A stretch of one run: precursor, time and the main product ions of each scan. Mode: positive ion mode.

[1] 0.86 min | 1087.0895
```text
120.078/692
166.085/2384
188.064/529
234.132/625
508.272/692
584.290/606
589.183/645
591.085/625
922.010/10000
923.016/4221
```

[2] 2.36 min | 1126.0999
```text
143.074/1708
146.062/1296
188.072/4197
189.076/1954
203.051/2366
205.015/1399
205.096/10000
206.096/1584
594.633/1296
922.024/1399
```

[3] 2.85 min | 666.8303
```text
127.086/5142
203.103/6930
204.109/4641
244.133/4453
376.185/4109
517.770/3951
524.249/4391
581.259/3543
665.312/10000
666.830/5551
```

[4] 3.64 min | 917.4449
```text
212.103/2671
229.155/2847
230.156/1024
440.251/10000
441.254/2527
442.186/863
527.242/753
636.260/659
755.392/1927
917.445/1033
```

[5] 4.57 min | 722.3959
```text
245.112/4377
298.181/3042
344.182/10000
345.185/2327
355.168/2373
397.249/3088
478.303/2856
496.308/7583
608.338/2695
722.397/3364
```

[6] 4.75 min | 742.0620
```text
200.141/10000
213.122/2186
227.102/2360
228.135/4070
247.140/2035
344.182/2705
467.781/2273
475.258/2705
516.809/2424
666.031/1970
```

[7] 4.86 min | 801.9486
```text
308.169/1794
317.146/1555
344.184/1937
356.120/1747
360.191/10000
361.193/4282
439.698/1578
459.258/2177
560.968/1675
638.341/1603
```

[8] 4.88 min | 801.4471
```text
126.057/1438
309.203/1438
344.183/1996
360.194/10000
361.199/3499
383.227/1438
560.459/1566
576.593/1523
578.265/1416
745.283/1373
```

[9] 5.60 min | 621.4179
```text
175.124/1049
223.036/1273
235.188/1479
281.064/1161
290.947/1385
295.293/1143
415.996/1610
579.988/1086
590.935/1086
621.420/10000
```

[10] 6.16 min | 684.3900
```text
96.135/804
131.000/817
157.158/870
270.185/10000
271.191/2754
272.195/1976
434.139/1067
437.197/1924
438.192/1344
486.918/1002
```

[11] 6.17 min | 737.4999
```text
344.221/1074
437.196/2042
438.194/1180
439.294/983
500.927/983
510.318/1059
551.876/1028
574.491/1059
643.734/983
737.502/10000
```

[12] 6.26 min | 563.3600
```text
206.886/619
214.970/663
292.166/6035
293.167/1848
294.183/10000
295.186/1877
296.196/834
312.188/946
385.927/514
561.321/522
```

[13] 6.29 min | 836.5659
```text
151.009/592
261.774/592
272.200/923
292.166/1614
293.165/834
294.183/10000
294.229/637
295.186/1677
312.190/897
566.381/969
```

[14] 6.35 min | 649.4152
```text
130.999/1373
244.125/1309
244.177/1309
334.160/1888
377.264/1588
437.213/1503
522.142/1288
545.357/1416
573.471/1373
649.408/10000
```

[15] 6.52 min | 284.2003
```text
159.067/10000
160.073/2888
168.082/1279
172.076/8081
173.083/1481
183.068/1627
184.077/3235
186.091/1737
198.091/2450
284.200/3181
```

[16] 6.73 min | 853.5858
```text
84.080/1521
360.191/1320
488.314/1432
577.531/1252
582.356/1230
663.043/1276
779.972/1343
783.084/1298
786.994/2103
853.592/10000
```

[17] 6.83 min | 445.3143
```text
158.014/1678
164.928/1338
200.962/1630
214.064/1776
218.208/1313
256.933/1362
259.140/1362
309.913/1362
441.501/1509
445.314/10000
```

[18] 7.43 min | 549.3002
```text
81.071/957
104.993/2253
117.049/972
134.087/972
149.017/1620
216.123/1157
233.112/1482
379.171/10000
475.199/926
498.244/926
```

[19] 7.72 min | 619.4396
```text
72.030/1591
135.002/1494
149.017/1519
192.936/1542
310.158/1398
326.885/1638
380.836/1542
397.157/1445
523.369/1566
619.440/10000
```

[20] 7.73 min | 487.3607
```text
84.043/1096
84.080/1248
124.112/1079
151.107/1163
183.070/944
185.090/1147
212.128/1147
327.133/944
485.309/1063
487.361/10000
```

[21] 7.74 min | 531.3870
```text
84.082/1221
104.106/1306
156.016/1199
184.177/1242
311.897/1306
341.254/1199
342.887/1670
353.204/1499
420.765/1371
531.385/10000
```

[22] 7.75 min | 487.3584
```text
222.120/1346
229.149/1324
244.125/1324
279.147/1302
297.240/1567
317.019/1259
397.003/1368
420.883/1611
455.851/1368
487.356/10000
```

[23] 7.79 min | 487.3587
```text
233.105/1188
266.095/917
289.183/1086
298.881/781
313.268/1086
326.116/866
376.234/815
408.308/1104
467.202/849
487.359/10000
```

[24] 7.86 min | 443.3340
```text
97.075/936
119.086/797
139.105/733
284.269/1125
290.903/910
313.130/834
338.410/759
385.182/1011
409.988/721
443.336/10000
```

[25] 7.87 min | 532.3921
```text
117.092/8473
123.117/4585
153.133/5557
179.145/7639
245.042/4723
267.215/4305
334.920/5209
352.255/4237
396.738/5974
532.394/10000
```

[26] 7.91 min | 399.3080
```text
107.089/1343
162.050/1573
216.111/1459
240.101/1689
248.082/1505
321.167/1573
362.329/1389
364.027/1573
397.150/1296
399.307/10000
```

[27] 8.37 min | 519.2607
```text
119.083/1257
143.015/1141
180.107/1373
251.052/1702
252.141/1141
284.970/1141
347.200/1334
363.168/1489
375.247/1122
519.259/10000
```

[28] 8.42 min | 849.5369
```text
313.282/1245
323.099/1327
350.254/1285
353.275/1470
407.312/1346
441.772/1306
519.260/10000
520.269/4143
520.358/1224
521.252/1245
```

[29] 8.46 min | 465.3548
```text
125.939/605
132.108/605
233.190/595
285.759/605
353.236/1017
353.275/614
362.227/681
368.351/1881
424.169/662
465.354/10000
```

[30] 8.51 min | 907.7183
```text
96.015/1232
304.097/967
379.290/2278
389.294/1030
455.983/1030
465.356/10000
466.364/3728
577.513/1092
594.304/1061
739.499/1201
```

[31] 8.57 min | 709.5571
```text
109.104/886
164.010/2097
350.270/961
352.222/836
353.264/5181
354.268/1248
379.281/10000
380.288/2810
549.482/1411
571.475/911
```

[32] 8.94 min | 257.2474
```text
93.063/1008
96.092/1096
119.075/978
130.064/1111
146.060/3984
147.068/4014
175.064/10000
176.070/1171
186.057/1393
188.072/2074
```

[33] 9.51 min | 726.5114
```text
117.093/1501
119.094/1238
186.122/1444
233.182/1858
297.138/1351
347.037/1313
685.438/10000
685.509/2008
686.437/4915
687.439/2908
```

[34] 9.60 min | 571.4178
```text
106.908/753
107.048/872
123.117/765
127.037/753
206.175/669
278.169/776
307.166/645
403.195/908
569.453/992
571.418/10000
```

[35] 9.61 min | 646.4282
```text
154.983/1455
234.154/2659
362.166/1704
499.207/1522
537.260/1522
553.455/1591
586.412/3977
587.405/1432
588.405/1545
646.429/10000
```

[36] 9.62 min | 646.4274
```text
218.141/918
234.150/1346
243.116/931
474.284/994
515.220/906
534.303/1686
535.308/1484
586.414/981
644.453/1006
646.430/10000
```

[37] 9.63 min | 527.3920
```text
132.101/737
149.098/724
216.009/724
270.183/623
348.137/737
486.970/775
503.422/762
521.911/737
525.416/648
527.392/10000
```

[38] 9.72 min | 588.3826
```text
157.120/1985
184.887/1458
185.886/1432
191.129/1583
250.861/1432
372.756/1608
400.747/1733
429.281/3140
585.362/1809
588.384/10000
```

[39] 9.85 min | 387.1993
```text
146.900/987
149.024/10000
162.905/728
233.127/1116
265.137/890
269.139/971
324.318/1003
341.196/1376
385.257/922
387.201/2815
```

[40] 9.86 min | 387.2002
```text
120.092/1010
121.026/925
121.096/1061
148.984/1113
149.024/10000
174.107/925
193.926/1113
301.730/1353
331.209/1147
387.200/2397
```

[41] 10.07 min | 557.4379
```text
95.084/1109
116.025/1196
140.077/953
237.147/1022
401.189/1161
457.294/1161
486.361/1005
513.363/1074
515.314/1196
557.438/10000
```

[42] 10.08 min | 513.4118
```text
176.064/801
218.076/801
256.262/2620
283.256/1873
302.822/814
365.029/814
371.162/801
397.376/828
457.282/1208
513.409/10000
```

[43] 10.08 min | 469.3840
```text
172.109/1091
204.074/1255
268.099/1235
301.827/1605
393.277/1440
423.772/1152
427.303/1482
466.331/1276
466.523/1564
469.385/10000
```

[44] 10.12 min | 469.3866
```text
123.100/318
197.042/280
245.223/280
289.150/275
331.947/265
431.298/280
452.864/294
466.348/270
466.425/294
469.387/10000
```

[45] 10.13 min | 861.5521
```text
415.176/7427
416.179/2493
471.238/10000
472.239/2389
527.301/7695
528.305/2751
563.230/2263
564.230/1859
581.238/2710
637.294/1620
```

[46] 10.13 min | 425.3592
```text
107.899/960
109.075/515
149.100/750
151.097/468
164.930/421
199.791/316
299.315/586
351.846/492
423.330/597
425.359/10000
```

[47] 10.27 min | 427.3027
```text
86.093/1218
176.061/1120
184.895/1100
211.116/1296
290.107/1395
311.300/1552
357.145/1120
417.846/1120
425.356/10000
427.300/6914
```

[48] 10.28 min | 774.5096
```text
87.046/1447
164.935/1497
255.234/1471
298.833/1595
352.179/1671
423.878/1547
506.316/1595
690.627/1746
772.469/1870
774.513/10000
```

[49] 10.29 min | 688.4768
```text
216.148/1257
251.090/2676
308.151/1973
549.485/5562
550.490/2651
628.453/1677
629.470/1356
685.434/2035
686.449/2429
688.475/10000
```

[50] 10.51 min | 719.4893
```text
80.080/984
157.120/1699
273.198/1133
575.503/10000
576.435/1147
576.506/2861
577.517/3130
578.519/1237
716.518/1743
719.484/3174
```

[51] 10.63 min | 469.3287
```text
93.067/10000
135.004/8284
137.054/9690
175.038/8594
176.068/9221
184.886/8125
227.206/8284
272.971/9221
324.223/9848
467.299/9063
```

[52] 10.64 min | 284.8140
```text
72.930/1196
86.101/1387
146.059/2340
147.067/3396
158.057/1213
175.063/9829
186.056/10000
188.070/6519
189.076/1230
202.086/1854
```

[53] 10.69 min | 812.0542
```text
87.043/9795
171.096/3362
200.121/10000
229.146/5811
233.177/4897
261.173/3818
287.691/3486
481.978/3154
706.077/4441
809.527/3569
```

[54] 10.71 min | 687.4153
```text
96.958/850
107.969/933
131.073/933
175.035/975
255.152/878
262.154/1017
549.491/2507
620.035/878
685.430/2395
687.414/10000
```

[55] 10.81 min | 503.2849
```text
82.945/1602
104.997/1487
184.889/2242
211.140/1487
230.979/1510
353.235/1740
457.275/2334
501.347/2174
501.390/3066
503.282/10000
```

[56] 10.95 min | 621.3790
```text
313.181/10000
314.183/4758
417.246/1478
453.292/1548
553.395/7646
554.386/1848
555.390/2125
574.354/1362
617.913/1362
619.364/6880
```

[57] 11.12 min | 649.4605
```text
149.085/799
195.996/867
211.061/1621
213.075/1210
286.148/845
535.318/925
537.339/925
538.334/925
647.440/6680
649.463/10000
```

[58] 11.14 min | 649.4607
```text
103.062/1042
159.974/1101
206.891/1086
213.077/2365
535.322/1395
537.339/1248
588.554/1322
589.435/1439
647.441/5449
649.463/10000
```

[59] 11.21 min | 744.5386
```text
164.009/1257
262.141/1154
290.138/1139
290.175/1080
308.146/2026
462.295/1065
577.509/1169
741.497/1036
742.518/1376
744.539/10000
```

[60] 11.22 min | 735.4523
```text
164.011/1871
182.981/1348
195.003/2012
226.951/1288
250.141/1368
286.184/1288
433.224/1449
435.926/1368
733.497/1731
735.453/10000
```

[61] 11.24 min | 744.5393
```text
87.043/2166
158.963/1255
164.009/1942
243.944/1460
308.151/3247
684.522/1306
685.518/1357
701.430/1323
742.538/2234
744.534/10000
```

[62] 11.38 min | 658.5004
```text
225.080/1488
299.300/1046
414.213/1370
544.363/3064
546.369/1855
589.487/1046
656.480/4712
656.573/1208
656.796/1119
658.497/10000
```

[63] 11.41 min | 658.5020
```text
225.076/817
375.098/912
416.246/695
434.264/1104
544.356/1164
544.402/712
545.360/938
546.375/3005
656.484/4839
658.500/10000
```

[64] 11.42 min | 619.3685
```text
162.048/2773
163.001/1484
171.148/1558
196.869/1558
216.920/1849
225.027/1630
573.350/1825
617.390/1874
617.496/1801
619.369/10000
```

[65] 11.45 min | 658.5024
```text
158.964/710
216.922/717
225.077/539
226.948/585
243.087/493
417.279/486
546.376/2196
547.379/763
656.482/887
658.504/10000
```

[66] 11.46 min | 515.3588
```text
164.143/1486
176.065/3232
185.017/1606
191.077/1265
214.059/1366
256.265/1445
283.268/2469
395.343/1445
469.305/1466
515.357/10000
```

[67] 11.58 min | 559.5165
```text
176.067/1863
179.835/1377
216.928/1133
226.952/1639
243.216/1235
515.318/1295
516.315/3240
519.376/1194
521.022/1356
559.522/10000
```

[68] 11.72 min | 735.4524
```text
86.093/1388
134.105/1268
164.011/2368
196.005/1483
238.072/1292
562.381/1196
590.515/1339
599.507/1316
733.481/1268
735.450/10000
```

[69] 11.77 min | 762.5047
```text
226.948/2661
229.142/2015
233.174/1809
327.226/2893
357.179/1602
420.889/1576
660.613/2661
760.490/1860
760.607/1576
762.496/10000
```

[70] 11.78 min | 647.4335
```text
158.960/652
238.164/591
261.169/581
570.999/693
597.225/602
608.419/10000
609.424/3406
610.427/867
641.415/581
647.432/3384
```

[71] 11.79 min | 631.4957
```text
176.065/1942
226.952/1847
419.258/1870
474.313/7168
475.320/3381
530.374/10000
531.379/2615
586.434/5181
587.446/3357
629.107/1775
```

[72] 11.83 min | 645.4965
```text
158.967/1167
162.999/1081
176.069/966
243.933/1038
370.960/922
604.947/922
608.422/10000
609.417/1239
611.876/1081
643.262/937
```

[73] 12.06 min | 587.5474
```text
158.962/2045
177.007/1078
216.922/1378
226.948/1569
322.054/1078
443.332/999
475.375/1220
527.032/1078
585.535/2505
587.546/10000
```

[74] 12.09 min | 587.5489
```text
90.977/2242
158.960/2079
176.063/1495
216.923/2290
322.933/1495
519.267/1565
585.252/1565
585.530/4883
585.623/2009
587.552/10000
```

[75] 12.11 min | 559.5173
```text
158.968/1107
172.028/1037
174.071/1230
176.043/1089
286.042/1125
354.996/1213
515.310/1670
516.329/1599
557.431/1089
559.516/10000
```

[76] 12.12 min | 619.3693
```text
80.996/1458
158.959/1257
209.114/1238
210.047/1238
283.258/1317
338.967/1458
462.279/1357
616.577/1836
617.414/1338
619.366/10000
```

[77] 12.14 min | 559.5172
```text
90.978/1760
162.049/2080
199.174/2693
216.921/1680
236.926/1947
457.303/1600
458.669/1547
485.681/1653
515.320/2480
559.516/10000
```

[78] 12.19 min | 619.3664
```text
158.963/1952
176.067/1316
211.068/1536
255.123/1492
285.101/1404
371.160/1448
616.579/2258
617.460/2106
617.554/1382
619.364/10000
```

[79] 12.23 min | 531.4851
```text
106.967/1388
146.033/1749
158.966/3535
202.797/1160
229.061/1350
260.091/1198
296.213/1198
397.189/1179
529.367/1236
531.484/10000
```

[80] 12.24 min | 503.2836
```text
134.021/1324
159.974/1261
162.999/1987
175.037/2115
184.888/1389
232.880/1367
252.873/1581
252.968/1239
457.273/2715
503.282/10000
```

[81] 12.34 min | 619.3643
```text
158.967/1298
189.859/1298
216.918/2239
397.312/1255
467.817/1318
495.386/1422
573.365/1486
574.363/1360
617.399/1255
619.366/10000
```

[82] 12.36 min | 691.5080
```text
176.061/1875
216.925/2012
219.099/1270
226.952/2930
306.945/1191
551.503/2090
579.396/2695
625.003/1211
689.490/4648
691.512/10000
```

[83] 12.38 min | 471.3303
```text
162.053/925
175.032/1047
176.065/1536
216.930/960
255.228/908
423.956/1012
425.271/1047
427.262/1030
469.211/1117
471.327/10000
```

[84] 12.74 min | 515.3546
```text
174.052/1500
176.070/3030
218.913/1500
228.234/1824
243.935/1647
256.263/3264
283.265/1617
363.795/2089
513.427/1588
515.352/10000
```

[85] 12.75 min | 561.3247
```text
135.001/1306
176.074/1104
310.312/1149
341.180/1081
488.181/1373
515.319/3357
559.380/7612
559.470/1216
559.513/6982
561.325/10000
```

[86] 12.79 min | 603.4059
```text
160.969/1449
370.200/1052
448.137/1071
521.574/1071
537.389/10000
538.395/2361
538.435/1071
600.410/1290
601.380/1091
603.403/5796
```

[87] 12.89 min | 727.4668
```text
154.053/623
216.918/812
226.950/557
249.170/652
273.204/567
396.049/642
685.434/10000
686.437/5356
687.450/916
725.490/642
```

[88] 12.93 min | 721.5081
```text
206.898/993
265.259/993
418.912/1007
551.335/1399
577.521/3328
578.519/1888
579.536/1455
663.448/1427
685.436/10000
685.537/1203
```

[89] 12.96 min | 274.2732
```text
139.107/1237
159.063/1321
172.077/1216
175.062/10000
177.069/1300
186.052/1195
188.073/985
189.078/985
230.145/1153
230.248/1405
```

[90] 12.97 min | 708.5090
```text
495.264/8838
496.268/1829
551.328/9004
552.329/6206
553.335/1639
607.391/10000
608.393/6689
609.398/1274
663.450/8027
664.458/4370
```

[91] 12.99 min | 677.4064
```text
439.201/2048
495.265/7261
496.268/1058
551.326/10000
552.334/1470
607.391/7910
608.391/2273
663.452/7900
664.457/2720
677.407/2069
```

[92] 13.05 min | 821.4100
```text
158.129/985
336.140/575
337.191/602
684.040/575
685.434/10000
685.531/684
686.438/4963
687.443/1177
688.421/958
689.672/620
```

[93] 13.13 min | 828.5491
```text
107.066/1592
124.088/1682
125.088/1266
164.119/1447
165.114/8770
166.099/10000
685.431/1917
760.477/1501
762.502/4829
763.508/1808
```

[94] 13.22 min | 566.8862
```text
90.975/3538
107.967/1037
158.964/7002
226.281/1185
226.950/10000
227.955/1241
301.215/1166
318.866/1074
320.864/1055
564.377/1093
```

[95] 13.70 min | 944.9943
```text
107.136/10000
451.954/6246
691.097/7731
700.589/4765
732.918/5856
733.166/9060
756.849/5155
783.695/6091
881.151/6170
944.987/7731
```

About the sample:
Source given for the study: Homo sapiens
Acquired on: maXis
Preparation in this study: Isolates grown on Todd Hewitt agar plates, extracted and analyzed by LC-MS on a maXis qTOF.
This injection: material: clinical isolate from cystic fibrosis patient; medium: Todd Hewitt agar
Project: CF Strains Todd Hewitt Agar
